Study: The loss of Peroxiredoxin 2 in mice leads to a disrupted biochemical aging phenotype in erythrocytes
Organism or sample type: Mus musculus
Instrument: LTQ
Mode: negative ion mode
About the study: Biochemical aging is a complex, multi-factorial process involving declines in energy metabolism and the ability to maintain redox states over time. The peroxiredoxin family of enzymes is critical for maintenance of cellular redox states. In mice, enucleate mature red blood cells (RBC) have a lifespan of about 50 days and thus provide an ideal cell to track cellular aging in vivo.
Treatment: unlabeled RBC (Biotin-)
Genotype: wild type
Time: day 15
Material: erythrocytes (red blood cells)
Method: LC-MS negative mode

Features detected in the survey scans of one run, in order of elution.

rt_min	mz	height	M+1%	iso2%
5.00	226.3	3.8e3	-	-
5.00	342.4	2.3e3	-	-
5.00	521.1	1.6e3	-	-
5.00	482.9	1.5e3	-	-
5.00	653.1	1.3e3	-	-
5.00	781.7	1.3e3	-	-
5.01	338.5	3.9e3	-	-
5.01	389.1	3.3e3	-	-
5.01	246.0	1.8e3	-	-
5.01	506.9	1.7e3	-	-
5.01	336.2	1.3e3	-	-
5.02	504.2	8.2e3	-	-
5.02	266.4	7.3e3	-	-
5.02	378.4	2.5e3	-	-
5.02	368.6	2.2e3	-	-
5.02	526.2	2.0e3	46	-
5.02	405.2	1.9e3	-	-
5.02	802.2	1.4e3	-	-
5.02	292.1	1.3e3	-	-
5.02	325.3	6.4e3	-	-
5.02	248.3	3.7e3	-	-
5.02	380.7	3.1e3	-	-
5.02	459.6	1.5e3	-	-
5.02	792.5	1.3e3	-	-
5.03	294.2	3.3e3	-	-
5.03	793.8	2.8e3	-	-
5.03	386.4	2.0e3	-	-
5.03	436.7	1.7e3	-	-
5.03	885.2	1.3e3	-	-
5.04	258.3	6.8e3	-	-
5.04	430.4	2.7e3	-	-
5.04	419.0	1.8e3	-	-
5.04	464.7	1.4e3	-	-
5.04	512.4	1.4e3	-	-
5.04	482.6	1.4e3	-	-
5.04	872.3	1.3e3	-	-
5.05	217.1	4.1e3	-	-
5.05	404.6	2.5e3	-	-
5.05	480.6	2.5e3	-	-
5.05	423.9	2.1e3	-	-
5.05	700.3	2.0e3	-	-
5.05	348.1	1.4e3	-	-
5.05	407.4	1.1e4	42	-
5.05	261.1	5.8e3	-	-
5.05	490.7	2.7e3	-	-
5.05	869.9	2.4e3	-	-
5.05	534.9	1.6e3	-	-
5.05	433.0	1.5e3	-	-
5.05	479.6	1.4e3	-	-
5.05	775.5	1.4e3	-	-
5.05	488.8	1.3e3	-	-
5.05	848.0	1.3e3	-	-
5.06	447.2	1.5e4	29	-
5.06	298.3	7.9e3	-	-
5.06	364.3	5.4e3	-	-
5.06	221.2	3.7e3	-	-
5.06	451.2	1.8e3	-	-
5.06	478.5	1.6e3	-	-
5.07	292.1	1.5e4	-	-
5.07	267.3	1.2e4	-	-
5.07	372.7	7.6e3	-	-
5.07	411.2	2.7e3	-	-
5.07	443.3	2.4e3	-	-
5.07	465.4	2.0e3	-	-
5.07	545.3	1.9e3	-	-
5.07	716.0	1.6e3	-	-
5.07	519.9	1.6e3	-	-
5.08	330.4	8.8e3	-	-
5.08	291.4	6.0e3	-	-
5.08	453.9	5.8e3	-	-
5.08	449.2	5.8e3	-	-
5.08	648.1	3.5e3	51	-
5.08	532.4	2.1e3	-	-
5.08	425.5	2.0e3	-	-
5.08	434.4	1.8e3	-	-
5.08	395.9	1.7e3	-	-
5.08	468.8	1.6e3	-	-
5.08	494.5	1.4e3	-	-
5.08	684.5	1.4e3	-	-
5.08	861.0	1.4e3	-	-
5.08	454.7	4.1e3	31	-
5.08	314.6	3.1e3	-	-
5.08	384.7	2.9e3	-	-
5.08	352.5	2.8e3	-	-
5.08	459.2	2.5e3	-	-
5.08	404.1	2.4e3	-	-
5.08	884.0	2.2e3	-	-
5.08	415.9	2.2e3	-	-
5.08	324.5	2.1e3	-	-
5.08	714.3	2.0e3	-	-
5.08	323.5	2.0e3	-	-
5.08	866.4	2.0e3	-	-
5.08	461.1	1.9e3	-	-
5.08	608.3	1.8e3	-	-
5.08	552.2	1.6e3	-	-
5.08	903.9	1.3e3	-	-
5.09	266.4	1.5e4	-	-
5.09	250.6	8.6e3	-	-
5.09	793.4	2.8e3	-	-
5.09	860.5	2.3e3	-	-
5.09	822.3	2.2e3	-	-
5.09	398.5	1.6e3	-	-
5.09	463.1	1.5e3	-	-
5.09	556.9	1.4e3	-	-
5.10	274.0	8.9e3	-	-
5.10	273.2	5.7e3	-	-
5.10	399.1	4.2e3	-	-
5.10	805.4	2.5e3	42	-
5.10	807.6	2.5e3	-	-
5.10	442.3	2.1e3	-	-
5.10	821.1	1.8e3	-	-
5.10	499.4	1.8e3	-	-
5.10	537.0	1.7e3	-	-
5.10	494.1	1.5e3	-	-
5.10	322.6	1.4e3	-	-
5.10	515.3	1.4e3	-	-
5.10	206.4	1.4e4	-	-
5.10	344.2	5.9e3	-	-
5.10	180.1	5.5e3	-	-
5.10	817.5	4.6e3	-	-
5.10	312.4	4.5e3	-	-
5.10	300.3	2.4e3	-	-
5.10	288.3	2.4e3	-	-
5.10	847.7	1.8e3	-	-
5.10	883.2	1.7e3	-	-
5.10	718.3	1.5e3	-	-
5.10	543.5	1.3e3	-	-
5.11	335.0	1.0e4	-	-
5.11	728.2	6.3e3	33	-
5.11	336.4	4.6e3	-	-
5.11	555.0	3.0e3	-	-
5.11	348.6	3.0e3	-	-
5.11	247.1	2.2e3	-	-
5.11	738.5	1.9e3	-	-
5.11	471.4	1.7e3	-	-
5.11	836.1	1.5e3	-	-
5.11	466.3	1.5e3	-	-
5.11	569.9	1.3e3	-	-
5.12	337.1	5.9e3	-	-
5.12	554.4	2.9e3	-	-
5.12	476.2	2.1e3	-	-
5.12	575.1	1.6e3	-	-
5.12	871.2	5.3e3	-	-
5.12	439.6	3.0e3	-	-
5.12	830.3	2.0e3	-	-
5.12	734.4	1.7e3	-	-
5.13	357.1	1.4e4	-	-
5.13	418.5	4.7e3	-	-
5.13	419.3	3.5e3	-	-
5.13	343.2	3.4e3	-	-
5.13	394.6	3.2e3	-	-
5.13	750.5	2.8e3	57	-
5.13	359.0	2.8e3	-	-
5.13	795.4	2.7e3	-	-
5.13	808.8	2.6e3	-	-
5.13	810.4	2.3e3	-	-
5.13	500.2	2.3e3	-	-
5.13	304.3	1.9e3	-	-
5.13	454.8	1.5e3	-	-
5.13	541.5	1.5e3	-	-
5.14	412.4	6.3e3	-	-
5.14	822.3	2.3e3	-	-
5.14	470.9	1.9e3	-	-
5.14	539.1	1.5e3	-	-
5.15	389.4	9.3e3	-	-
5.15	392.5	3.9e3	-	-
5.15	328.2	3.5e3	-	-
5.15	393.0	3.2e3	-	-
5.15	501.2	2.9e3	-	-
5.15	324.4	2.3e3	-	-
5.15	509.1	2.1e3	-	-
5.15	451.4	1.8e3	-	-
5.15	485.6	1.8e3	-	-
5.15	849.3	1.5e3	-	-
5.15	376.1	9.1e3	-	-
5.15	350.4	3.1e3	-	-
5.15	821.3	2.6e3	-	-
5.15	489.3	2.2e3	-	-
5.15	885.8	2.1e3	-	-
5.15	480.2	2.0e3	-	-
5.15	583.4	2.0e3	-	-
5.15	778.1	1.3e3	-	-
5.16	817.6	8.7e3	-	-
5.16	844.1	4.5e3	38	-
5.16	443.0	2.6e3	-	-
5.16	349.0	2.5e3	-	-
5.16	830.7	2.4e3	-	-
5.16	712.3	2.3e3	-	-
5.16	523.7	1.9e3	-	-
5.16	749.0	1.4e3	-	-
5.17	377.2	8.7e3	-	-
5.17	400.5	7.9e3	-	-
5.17	432.2	7.4e3	-	-
5.17	424.3	5.8e3	-	-
5.17	441.3	3.2e3	-	-
5.17	477.0	3.0e3	-	-
5.17	658.4	1.8e3	-	-
5.17	421.3	1.7e3	-	-
5.17	469.8	1.6e3	-	-
5.17	733.5	1.4e3	-	-
5.17	266.4	1.3e4	-	-
5.17	378.1	1.2e4	-	-
5.17	291.2	1.1e4	-	-
5.17	726.3	8.6e3	-	-
5.17	265.3	8.3e3	-	-
5.17	656.3	3.2e3	-	-
5.17	869.6	2.8e3	-	-
5.17	260.4	2.1e3	-	-
5.18	833.1	1.3e4	-	-
5.18	756.2	6.0e3	70	-
5.18	471.3	3.5e3	-	-
5.18	322.3	2.9e3	-	-
5.18	486.3	2.8e3	-	-
5.18	483.1	2.4e3	-	-
5.18	872.3	1.9e3	-	-
5.18	879.0	1.8e3	-	-
5.18	507.4	1.7e3	-	-
5.18	626.4	1.5e3	-	-
5.19	355.3	8.8e3	-	-
5.19	268.6	6.4e3	-	-
5.19	288.1	3.7e3	-	-
5.19	472.3	3.2e3	-	-
5.19	490.1	2.4e3	-	-
5.20	305.2	1.4e4	26	-
5.20	463.2	1.4e4	-	-
5.20	296.4	4.2e3	-	-
5.20	462.4	4.1e3	-	-
5.20	458.4	2.9e3	-	-
5.20	475.6	2.7e3	-	-
5.20	507.0	2.4e3	-	-
5.20	528.7	1.7e3	-	-
5.20	526.0	1.5e3	-	-
5.20	437.7	1.5e3	-	-
5.20	903.9	1.5e3	-	-
5.20	221.3	8.1e3	-	-
5.20	503.2	2.5e3	-	-
5.20	479.1	2.4e3	-	-
5.20	723.5	2.3e3	-	-
5.20	736.4	2.1e3	-	-
5.20	567.6	1.8e3	-	-
5.20	566.1	1.6e3	-	-
5.21	770.3	1.0e4	53	24
5.21	448.5	7.0e3	-	-
5.21	384.4	6.6e3	-	-
5.21	354.4	6.1e3	-	-
5.21	363.3	5.9e3	-	-
5.21	247.2	5.5e3	-	-
5.21	885.3	2.6e3	-	-
5.21	504.3	2.0e3	-	-
5.21	861.4	1.8e3	-	-
5.22	424.7	9.8e3	-	-
5.22	406.3	7.3e3	-	-
5.22	678.1	7.3e3	32	-
5.22	834.0	6.2e3	-	-
5.22	425.4	5.5e3	-	-
5.22	246.1	4.0e3	-	-
5.22	496.4	3.0e3	-	-
5.22	450.3	2.8e3	-	-
5.22	436.3	2.7e3	-	-
5.22	549.3	2.7e3	-	-
5.22	468.1	2.5e3	-	-
5.22	835.4	2.5e3	-	-
5.22	408.3	2.1e3	-	-
5.22	777.6	2.1e3	-	-
5.22	842.4	1.9e3	-	-
5.22	510.7	1.6e3	-	-
5.22	343.2	7.0e3	-	-
5.22	489.1	6.1e3	-	-
5.22	478.7	5.4e3	-	-
5.22	427.3	4.6e3	-	-
5.22	428.2	4.5e3	-	-
5.22	420.5	3.8e3	-	-
5.22	156.2	3.1e3	-	-
5.22	857.9	2.9e3	-	-
5.22	805.8	2.7e3	-	-
5.22	493.3	2.5e3	-	-
5.22	584.4	2.1e3	-	-
5.22	551.3	1.5e3	-	-
5.22	852.5	1.4e3	-	-
5.23	235.2	1.4e4	-	-
5.23	644.2	1.2e4	-	-
5.23	377.2	9.1e3	-	-
5.23	323.3	5.7e3	-	-
5.23	569.3	5.0e3	-	-
5.23	518.3	4.9e3	-	-
5.23	884.0	4.3e3	-	-
5.23	519.3	4.2e3	-	-
5.23	362.2	3.3e3	-	-
5.23	480.7	2.3e3	-	-
5.23	722.5	2.1e3	-	-
5.23	773.6	2.0e3	-	-
5.24	322.4	1.4e4	-	-
5.24	315.4	1.1e4	-	-
5.24	438.4	7.0e3	-	-
5.24	370.3	5.5e3	-	-
5.24	361.3	4.8e3	-	-
5.24	479.3	4.7e3	-	-
5.24	344.3	4.5e3	-	-
5.24	508.5	4.3e3	-	-
5.24	511.4	3.9e3	-	-
5.24	765.6	3.5e3	-	-
5.24	517.3	3.4e3	-	-
5.24	491.2	3.2e3	-	-
5.24	512.2	3.0e3	-	-
5.24	556.3	2.7e3	-	-
5.24	391.3	2.7e3	-	-
5.24	784.3	2.5e3	-	-
5.24	775.6	2.0e3	-	-
5.24	684.2	1.9e3	-	-
5.24	573.5	1.7e3	-	-
5.24	760.4	1.4e4	45	28
5.24	448.7	1.1e4	-	-
5.24	400.2	1.1e4	-	-
5.24	407.3	8.3e3	-	-
5.24	212.2	6.9e3	-	-
5.24	442.4	6.4e3	-	-
5.24	470.4	4.8e3	-	-
5.24	477.4	4.5e3	-	-
5.24	484.8	4.4e3	-	-
5.24	379.5	4.0e3	-	-
5.24	830.3	3.2e3	-	-
5.24	224.2	2.9e3	-	-
5.24	796.2	1.3e3	-	-
5.25	454.4	1.5e4	-	-
5.25	443.5	1.4e4	-	-
5.25	488.3	1.1e4	-	-
5.25	262.2	8.3e3	-	-
5.25	560.3	6.0e3	-	-
5.25	236.2	5.8e3	-	-
5.25	472.5	5.8e3	-	-
5.25	487.2	5.5e3	-	-
5.25	828.1	4.6e3	-	-
5.25	402.6	4.3e3	-	-
5.25	204.4	3.9e3	-	-
5.25	529.4	3.8e3	-	-
5.25	498.4	2.8e3	-	-
5.25	451.0	2.7e3	-	-
5.25	505.3	2.6e3	-	-
5.25	724.0	1.8e3	-	-
5.26	418.2	1.5e4	-	-
5.26	473.5	1.1e4	-	-
5.26	791.5	9.8e3	-	-
5.26	487.6	7.4e3	-	-
5.26	350.3	4.3e3	-	-
5.26	422.3	3.5e3	-	-
5.26	803.5	3.1e3	-	-
5.26	335.3	2.9e3	-	-
5.26	509.5	2.7e3	-	-
5.26	756.9	2.4e3	-	-
5.26	690.8	1.7e3	-	-
5.26	846.2	1.5e3	-	-
5.27	295.3	1.4e4	-	-
5.27	430.9	7.2e3	-	-
5.27	411.3	5.4e3	-	-
5.27	432.4	5.4e3	-	-
5.27	352.5	4.1e3	-	-
5.27	759.5	3.7e3	-	-
5.27	838.5	2.0e3	-	-
5.27	759.0	1.8e3	-	-
5.27	340.5	6.7e3	-	-
5.28	475.2	1.4e4	-	-
5.28	287.5	1.3e4	-	-
5.28	286.5	1.1e4	-	-
5.28	272.4	1.1e4	-	-
5.28	467.3	8.8e3	-	-
5.28	774.6	8.6e3	-	-
5.28	494.6	8.5e3	-	-
5.28	531.2	7.9e3	-	-
5.28	369.3	7.3e3	-	-
5.28	208.2	7.1e3	-	-
5.28	142.1	5.2e3	-	-
5.28	694.4	4.5e3	-	-
5.28	526.4	4.5e3	-	-
5.28	490.2	3.7e3	-	-
5.28	777.2	3.5e3	-	-
5.28	580.2	2.7e3	-	-
5.29	552.6	1.5e4	-	-
5.29	571.6	1.4e4	-	-
5.29	886.1	1.4e4	-	-
5.29	491.9	1.3e4	-	-
5.29	533.3	1.2e4	-	-
5.29	416.3	1.2e4	-	-
5.29	466.2	1.1e4	-	-
5.29	448.2	1.1e4	-	-
5.29	501.3	1.1e4	-	-
5.29	223.0	1.1e4	-	-
5.29	118.2	1.0e4	-	-
5.29	438.0	1.0e4	-	-
5.29	868.1	1.0e4	-	-
5.29	204.1	9.5e3	-	-
5.29	649.6	9.5e3	-	-
5.29	788.6	8.9e3	-	-
5.29	196.3	8.8e3	-	-
5.29	578.3	8.5e3	-	-
5.29	389.3	8.5e3	-	-
5.29	362.8	7.7e3	-	-
5.29	579.7	7.3e3	-	-
5.29	527.2	7.3e3	-	-
5.29	516.5	6.3e3	-	-
5.29	554.1	6.0e3	-	-
